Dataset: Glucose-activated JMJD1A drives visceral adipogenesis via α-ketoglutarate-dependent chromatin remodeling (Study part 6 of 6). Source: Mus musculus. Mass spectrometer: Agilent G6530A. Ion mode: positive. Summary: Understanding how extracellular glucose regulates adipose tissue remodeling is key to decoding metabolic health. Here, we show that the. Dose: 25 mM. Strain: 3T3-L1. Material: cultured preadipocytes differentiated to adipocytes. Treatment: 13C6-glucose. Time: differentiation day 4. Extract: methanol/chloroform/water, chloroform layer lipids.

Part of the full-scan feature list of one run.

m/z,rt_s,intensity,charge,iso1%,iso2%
144.102,420,2.8e2,-,-,-
113.131,420,3.7e2,-,-,-
133.087,420,2.8e2,-,-,-
114.109,420,2.8e2,-,-,-
243.288,421,1.0e3,-,-,-
389.271,421,4.2e2,-,-,-
255.232,422,9.6e2,-,-,-
272.259,422,9.1e2,-,-,-
387.272,422,4.7e2,-,-,-
428.372,422,3.4e2,-,-,-
115.076,422,3.0e2,-,-,-
496.418,422,8.2e2,1,27,-
105.034,422,3.5e2,-,-,-
297.243,422,2.9e2,-,-,-
300.289,423,8.6e2,-,-,-
346.275,423,3.4e2,-,-,-
609.276,423,2.8e2,-,-,-
177.110,423,2.7e2,-,-,-
414.303,424,6.4e2,-,-,-
623.447,424,4.7e2,2,46,-
822.753,424,3.0e2,-,-,-
401.291,424,2.7e2,-,-,-
645.469,424,2.7e2,-,-,-
387.275,424,4.1e2,-,-,-
101.066,424,3.2e2,-,-,-
448.285,425,3.5e2,-,-,-
623.457,425,3.2e2,-,-,-
241.214,425,2.8e2,-,-,-
546.351,426,8.0e2,1,43,-
1047.728,426,4.9e2,1,67,-
601.438,426,4.4e2,2,75,-
506.362,426,3.8e2,-,-,-
562.323,426,3.4e2,-,-,-
530.389,426,3.1e2,-,-,-
452.392,427,7.3e2,1,48,-
370.331,427,6.6e2,-,-,-
219.175,427,4.1e2,-,-,-
183.089,427,3.8e2,-,-,-
579.428,428,6.7e2,2,75,-
551.374,428,2.9e2,-,-,-
305.247,429,4.3e2,-,-,-
283.259,429,3.3e2,-,-,-
134.078,429,3.2e2,-,-,-
557.418,430,6.6e2,2,47,-
117.100,430,3.1e2,-,-,-
452.314,430,6.5e2,-,-,-
557.413,430,5.5e2,2,57,-
101.068,430,4.2e2,-,-,-
102.126,430,3.5e2,-,-,-
163.134,430,2.8e2,-,-,-
269.225,431,5.5e2,-,-,-
408.367,431,4.7e2,-,-,-
535.400,432,6.8e2,2,52,-
183.091,432,3.7e2,-,-,-
448.293,432,3.3e2,-,-,-
237.182,432,5.5e2,-,-,-
504.305,432,4.7e2,-,-,-
464.310,432,3.9e2,-,-,-
235.166,432,2.8e2,-,-,-
130.087,433,5.6e2,-,-,-
436.341,433,4.8e2,-,-,-
513.389,434,5.4e2,-,-,-
165.081,434,2.7e2,-,-,-
326.306,434,1.3e3,1,27,-
101.071,434,3.6e2,-,-,-
222.111,434,2.7e2,-,-,-
448.286,435,4.4e2,-,-,-
854.049,435,3.5e2,-,-,-
674.467,435,3.0e2,-,-,-
374.304,436,6.3e2,-,-,-
491.372,436,5.5e2,-,-,-
315.284,436,5.0e2,-,-,-
185.118,436,3.4e2,-,-,-
217.144,436,7.3e2,-,-,-
346.294,436,7.2e2,-,-,-
174.129,436,5.9e2,-,-,-
286.225,436,4.8e2,-,-,-
311.310,436,3.0e2,-,-,-
199.131,437,1.0e3,1,17,-
139.116,437,4.1e2,-,-,-
347.309,437,3.1e2,-,-,-
121.100,437,3.0e2,-,-,-
172.147,438,7.8e2,-,-,-
296.246,438,4.5e2,-,-,-
225.132,438,4.5e2,-,-,-
269.218,438,6.9e2,-,-,-
270.278,438,4.6e2,-,-,-
155.109,438,3.2e2,-,-,-
125.070,438,3.1e2,-,-,-
469.362,438,2.8e2,-,-,-
122.097,439,2.8e2,-,-,-
144.104,439,2.7e2,-,-,-
430.387,440,6.4e2,1,28,-
134.079,440,4.1e2,-,-,-
362.334,440,3.1e2,-,-,-
425.352,440,2.9e2,-,-,-
377.228,440,1.1e3,1,27,-
348.308,441,1.1e3,-,-,-
377.317,441,1.0e3,-,-,-
416.354,441,7.4e2,-,-,-
373.304,441,6.4e2,-,-,-
349.312,441,5.4e2,-,-,-
357.283,441,5.4e2,-,-,-
339.344,441,5.4e2,-,-,-
365.359,441,4.6e2,-,-,-
465.375,441,3.1e2,-,-,-
689.580,441,3.1e2,-,-,-
340.310,441,2.7e2,-,-,-
117.095,441,2.7e2,-,-,-
417.348,441,2.7e2,-,-,-
348.311,442,1.2e3,-,-,-
239.237,442,7.2e2,-,-,-
353.266,442,6.1e2,-,-,-
351.319,442,6.1e2,-,-,-
686.569,442,6.1e2,-,-,-
448.340,442,5.8e2,1,39,-
283.273,442,5.5e2,-,-,-
107.070,442,4.3e2,-,-,-
112.075,442,3.8e2,-,-,-
854.061,442,3.5e2,-,-,-
356.282,442,3.1e2,-,-,-
739.050,442,2.9e2,-,-,-
253.182,442,3.1e2,-,-,-
371.101,443,8.5e2,1,36,28
252.186,443,8.4e2,-,-,-
188.130,443,3.4e2,-,-,-
508.374,444,8.0e2,1,32,-
228.231,444,5.1e2,-,-,-
361.219,444,3.3e2,-,-,-
400.299,445,1.1e3,-,-,-
538.387,445,8.2e2,1,30,-
187.129,445,6.8e2,-,-,-
269.217,445,4.3e2,-,-,-
400.371,445,4.2e2,-,-,-
288.288,445,3.0e2,-,-,-
538.382,446,7.8e2,1,31,-
284.291,446,5.4e2,-,-,-
269.245,446,2.9e2,-,-,-
303.287,446,6.3e2,-,-,-
168.037,446,3.4e2,-,-,-
129.055,446,3.1e2,-,-,-
199.173,446,3.0e2,-,-,-
101.106,447,5.8e2,-,-,-
311.308,447,3.5e2,-,-,-
584.423,447,3.2e2,1,58,-
242.285,447,3.1e2,-,-,-
119.086,448,7.7e2,-,-,-
256.299,448,6.3e2,-,-,-
130.051,448,3.5e2,-,-,-
172.115,448,3.1e2,-,-,-
273.095,448,3.8e2,-,-,-
403.336,448,3.7e2,-,-,-
235.168,448,3.0e2,-,-,-
105.067,449,6.1e2,-,-,-
252.189,449,5.5e2,-,-,-
339.289,450,7.5e2,1,22,-
387.272,450,5.1e2,-,-,-
448.287,450,3.6e2,-,-,-
342.299,450,3.6e2,-,-,-
401.294,450,3.3e2,-,-,-
114.091,450,3.0e2,-,-,-
175.161,450,2.8e2,-,-,-
377.333,450,5.9e2,-,-,-
265.250,450,5.1e2,-,-,-
403.330,450,3.7e2,-,-,-
124.094,450,3.2e2,-,-,-
374.324,451,7.8e2,-,-,-
270.278,451,4.5e2,-,-,-
420.234,451,3.0e2,-,-,-
185.116,452,3.1e2,-,-,-
361.226,452,2.8e2,-,-,-
111.090,452,5.2e2,-,-,-
280.160,452,3.9e2,-,-,-
399.325,452,3.6e2,-,-,-
207.160,452,3.5e2,-,-,-
219.175,452,3.4e2,-,-,-
237.180,452,3.3e2,-,-,-
434.364,453,5.8e2,-,-,-
283.263,453,5.7e2,-,-,-
355.282,453,4.3e2,-,-,-
413.321,453,3.9e2,-,-,-
288.287,453,2.7e2,-,-,-
142.121,454,3.9e2,-,-,-
252.186,454,7.4e2,-,-,-
467.326,454,5.7e2,-,-,-
114.110,454,3.4e2,-,-,-
122.096,454,3.1e2,-,-,-
415.309,454,2.7e2,-,-,-
448.282,455,4.1e2,-,-,-
345.299,455,2.8e2,-,-,-
396.352,456,4.7e2,-,-,-
115.078,456,3.2e2,-,-,-
372.345,456,3.1e2,-,-,-
163.134,456,3.0e2,-,-,-
657.231,456,3.9e2,-,-,-
101.068,456,3.6e2,-,-,-
311.312,457,2.9e2,-,-,-
228.194,458,1.1e3,-,-,-
358.367,458,5.0e2,-,-,-
431.381,458,4.6e2,-,-,-
